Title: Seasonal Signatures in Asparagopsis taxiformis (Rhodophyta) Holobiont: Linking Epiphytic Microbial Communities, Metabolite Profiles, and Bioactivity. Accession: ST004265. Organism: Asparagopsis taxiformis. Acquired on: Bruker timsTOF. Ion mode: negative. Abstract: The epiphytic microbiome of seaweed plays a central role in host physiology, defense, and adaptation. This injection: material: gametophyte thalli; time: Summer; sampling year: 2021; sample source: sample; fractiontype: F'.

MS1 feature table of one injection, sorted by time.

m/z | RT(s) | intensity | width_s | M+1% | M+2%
283.228 | 436 | 1.4e3 | 12 | - | -
295.228 | 438 | 3.9e3 | 13 | - | -
569.316 | 438 | 1.4e3 | 5 | - | -
400.868 | 438 | 1.2e3 | 6 | - | -
319.229 | 439 | 2.9e3 | 11 | - | -
411.275 | 440 | 3.5e3 | 6 | - | -
549.143 | 440 | 3.0e3 | 5 | - | -
547.146 | 440 | 2.4e3 | 6 | - | -
287.222 | 440 | 1.4e3 | 32 | - | -
463.291 | 441 | 3.1e3 | 11 | - | -
523.310 | 441 | 2.5e3 | 14 | - | -
689.351 | 444 | 3.0e3 | 5 | - | -
697.339 | 444 | 2.9e3 | 5 | - | -
699.381 | 444 | 2.6e3 | 5 | - | -
485.281 | 445 | 4.0e3 | 6 | - | -
421.203 | 446 | 2.9e3 | 7 | - | -
597.327 | 446 | 1.6e3 | 7 | - | -
463.175 | 447 | 4.3e3 | 10 | - | -
564.294 | 447 | 3.8e3 | 8 | - | -
397.158 | 447 | 2.8e3 | 8 | - | -
457.332 | 447 | 2.6e3 | 13 | - | -
461.195 | 447 | 2.5e3 | 8 | - | -
537.306 | 447 | 1.9e3 | 10 | - | -
551.129 | 447 | 1.5e3 | 5 | - | -
253.217 | 448 | 3.0e3 | 12 | - | -
609.401 | 448 | 2.4e3 | 4 | - | -
513.306 | 448 | 2.3e3 | 6 | - | -
683.332 | 448 | 1.7e3 | 4 | - | -
573.328 | 448 | 1.5e3 | 4 | - | -
205.160 | 448 | 1.4e3 | 4 | - | -
337.238 | 450 | 1.9e3 | 11 | - | -
653.301 | 451 | 4.0e3 | 6 | - | -
525.283 | 452 | 3.4e3 | 7 | - | -
511.289 | 452 | 3.1e3 | 8 | - | -
449.326 | 452 | 2.8e3 | 6 | - | -
340.285 | 453 | 2.1e3 | 5 | - | -
583.315 | 453 | 1.9e3 | 6 | - | -
339.236 | 453 | 1.3e3 | 9 | - | -
354.301 | 455 | 2.3e3 | 4 | - | -
569.621 | 456 | 3.1e3 | 23 | - | -
433.332 | 457 | 1.8e3 | 4 | - | -
357.246 | 457 | 1.5e3 | 21 | - | -
419.151 | 458 | 4.3e3 | 47 | 39 | 57
327.254 | 458 | 3.1e3 | 4 | - | -
162.960 | 460 | 1.2e3 | 11 | - | -
455.316 | 461 | 1.8e3 | 5 | - | -
353.216 | 462 | 2.7e3 | 13 | - | -
371.316 | 463 | 4.1e3 | 7 | - | -
303.209 | 466 | 3.9e3 | 6 | - | -
539.322 | 466 | 2.7e3 | 11 | - | -
463.305 | 466 | 2.1e3 | 5 | - | -
645.397 | 466 | 2.0e3 | 5 | - | -
599.344 | 466 | 2.0e3 | 10 | - | -
413.291 | 467 | 2.6e3 | 10 | - | -
154.947 | 467 | 1.2e3 | 10 | - | -
368.317 | 468 | 3.6e3 | 6 | - | -
469.284 | 469 | 3.8e3 | 6 | - | -
263.166 | 469 | 2.8e3 | 6 | - | -
487.306 | 470 | 3.2e3 | 12 | - | -
405.301 | 473 | 1.7e3 | 13 | - | -
388.154 | 475 | 1.9e3 | 5 | - | -
439.306 | 476 | 3.9e3 | 5 | - | -
419.280 | 476 | 3.2e3 | 12 | - | -
617.354 | 476 | 2.4e3 | 9 | - | -
383.175 | 477 | 1.8e3 | 40 | - | -
549.280 | 481 | 3.4e3 | 6 | - | -
573.325 | 481 | 3.0e3 | 6 | - | -
253.093 | 481 | 2.9e3 | 14 | - | -
571.250 | 481 | 2.4e3 | 6 | - | -
677.307 | 484 | 2.7e3 | 6 | - | -
317.225 | 484 | 2.5e3 | 5 | - | -
442.214 | 484 | 2.3e3 | 6 | - | -
446.327 | 485 | 3.1e3 | 6 | - | -
479.284 | 486 | 2.4e3 | 4 | - | -
443.301 | 487 | 1.9e3 | 9 | - | -
435.312 | 487 | 1.2e3 | 7 | - | -
637.336 | 488 | 2.3e3 | 4 | - | -
170.845 | 489 | 1.9e3 | 122 | - | -
397.307 | 489 | 1.9e3 | 4 | - | -
577.359 | 491 | 4.3e3 | 13 | - | -
877.480 | 491 | 2.8e3 | 6 | - | -
553.314 | 491 | 2.4e3 | 10 | - | -
817.459 | 491 | 2.2e3 | 5 | - | -
473.328 | 491 | 1.6e3 | 13 | - | -
134.973 | 492 | 1.6e3 | 47 | - | -
236.105 | 493 | 1.5e3 | 12 | - | -
667.113 | 495 | 4.0e3 | 6 | - | -
221.154 | 498 | 1.8e3 | 10 | - | -
327.273 | 498 | 1.6e3 | 18 | - | -
429.246 | 502 | 2.6e3 | 73 | - | -
443.141 | 502 | 2.6e3 | 57 | - | -
487.190 | 502 | 1.5e3 | 20 | - | -
489.269 | 502 | 1.4e3 | 31 | - | -
635.225 | 504 | 3.2e3 | 6 | - | -
327.254 | 504 | 1.9e3 | 5 | - | -
535.175 | 504 | 1.7e3 | 16 | - | -
493.355 | 506 | 3.8e3 | 10 | - | -
174.841 | 506 | 1.6e3 | 107 | - | -
457.317 | 506 | 1.5e3 | 5 | - | -
672.413 | 507 | 1.8e3 | 7 | - | -
510.334 | 507 | 1.5e3 | 7 | - | -
571.511 | 509 | 2.6e3 | 7 | - | -
547.421 | 509 | 2.1e3 | 6 | - | -
414.906 | 510 | 2.3e3 | 6 | - | -
465.311 | 510 | 2.2e3 | 6 | - | -
144.965 | 510 | 1.5e3 | 112 | - | -
339.236 | 514 | 1.7e3 | 76 | - | -
653.370 | 514 | 1.4e3 | 8 | - | -
871.487 | 514 | 1.4e3 | 9 | - | -
525.211 | 514 | 1.2e3 | 10 | - | -
343.267 | 515 | 3.1e3 | 97 | - | -
154.947 | 515 | 1.7e3 | 56 | - | -
525.341 | 515 | 1.5e3 | 21 | - | -
284.260 | 517 | 3.8e3 | 73 | - | -
483.311 | 517 | 2.1e3 | 6 | - | -
691.286 | 518 | 3.4e3 | 79 | - | -
325.274 | 518 | 1.5e3 | 25 | - | -
271.228 | 520 | 4.0e3 | 62 | - | -
523.216 | 520 | 1.1e3 | 20 | - | -
439.306 | 522 | 3.9e3 | 23 | - | -
829.475 | 522 | 3.3e3 | 23 | 44 | -
221.154 | 522 | 1.4e3 | 23 | - | -
140.938 | 522 | 1.2e3 | 10 | - | -
489.360 | 523 | 2.7e3 | 9 | - | -
172.958 | 523 | 1.6e3 | 55 | - | -
545.306 | 525 | 3.2e3 | 16 | - | -
465.224 | 525 | 1.4e3 | 46 | - | -
339.291 | 525 | 1.4e3 | 9 | - | -
365.218 | 527 | 2.2e3 | 52 | - | -
556.300 | 527 | 1.5e3 | 27 | - | -
428.337 | 529 | 3.7e3 | 11 | 46 | -
481.331 | 529 | 2.8e3 | 7 | - | -
677.279 | 529 | 1.8e3 | 44 | - | -
673.296 | 529 | 1.3e3 | 13 | - | -
350.306 | 531 | 3.4e3 | 16 | - | -
700.445 | 531 | 1.7e3 | 9 | - | -
357.246 | 531 | 1.4e3 | 33 | - | -
672.291 | 534 | 3.5e3 | 25 | - | -
403.288 | 534 | 2.0e3 | 69 | - | -
659.281 | 534 | 1.5e3 | 9 | - | -
641.305 | 534 | 1.3e3 | 11 | - | -
411.258 | 536 | 2.5e3 | 68 | - | -
456.270 | 536 | 1.6e3 | 11 | - | -
332.293 | 536 | 1.2e3 | 34 | - | -
355.212 | 538 | 4.3e3 | 9 | - | -
337.235 | 538 | 3.6e3 | 7 | - | -
621.403 | 538 | 3.2e3 | 9 | - | -
496.281 | 538 | 2.6e3 | 48 | - | -
487.191 | 538 | 1.5e3 | 48 | - | -
525.211 | 538 | 1.4e3 | 26 | - | -
476.274 | 540 | 2.7e3 | 51 | - | -
425.184 | 540 | 2.0e3 | 66 | - | -
521.219 | 540 | 1.9e3 | 63 | - | -
405.036 | 540 | 1.2e3 | 20 | - | -
935.414 | 542 | 1.8e3 | 15 | - | -
814.561 | 542 | 1.8e3 | 59 | - | -
313.238 | 542 | 1.3e3 | 11 | - | -
855.491 | 543 | 3.8e3 | 29 | 65 | -
411.169 | 543 | 3.4e3 | 143 | - | -
412.171 | 543 | 1.6e3 | 9 | - | -
505.335 | 545 | 2.3e3 | 9 | - | -
651.446 | 547 | 4.3e3 | 13 | - | -
633.528 | 547 | 2.9e3 | 7 | - | -
761.450 | 547 | 2.6e3 | 7 | - | -
489.189 | 547 | 1.7e3 | 80 | - | -
624.434 | 549 | 3.3e3 | 7 | - | -
755.640 | 549 | 3.2e3 | 9 | 74 | -
689.521 | 549 | 2.7e3 | 15 | - | -
587.455 | 549 | 2.1e3 | 7 | - | -
843.491 | 549 | 1.8e3 | 15 | - | -
471.223 | 549 | 1.1e3 | 20 | - | -
857.505 | 551 | 2.2e3 | 30 | 58 | -
176.949 | 551 | 1.6e3 | 28 | - | -
783.472 | 551 | 1.2e3 | 11 | - | -
447.237 | 553 | 3.4e3 | 78 | - | -
983.403 | 555 | 2.4e3 | 15 | - | -
237.915 | 555 | 2.0e3 | 33 | - | -
785.482 | 555 | 1.6e3 | 9 | - | -
537.383 | 555 | 1.4e3 | 8 | - | -
470.288 | 555 | 1.4e3 | 26 | - | -
560.435 | 557 | 3.7e3 | 8 | - | -
700.482 | 557 | 2.8e3 | 9 | - | -
869.508 | 557 | 2.6e3 | 9 | - | -
845.503 | 557 | 1.9e3 | 24 | - | -
837.481 | 558 | 3.1e3 | 9 | - | -
655.454 | 558 | 1.4e3 | 8 | - | -
410.266 | 560 | 3.3e3 | 70 | - | -
971.404 | 562 | 2.9e3 | 9 | - | -
367.358 | 562 | 1.5e3 | 19 | - | -
845.390 | 564 | 4.0e3 | 8 | - | -
843.392 | 564 | 3.8e3 | 8 | - | -
701.486 | 566 | 2.0e3 | 13 | - | -
743.640 | 566 | 1.6e3 | 13 | - | -
448.242 | 566 | 1.2e3 | 11 | - | -
172.910 | 568 | 2.5e3 | 87 | - | -
652.286 | 570 | 2.7e3 | 13 | - | -
975.354 | 570 | 2.1e3 | 8 | - | -
488.257 | 570 | 1.8e3 | 8 | - | -
563.248 | 570 | 1.4e3 | 32 | - | -
715.457 | 572 | 3.7e3 | 11 | 50 | -
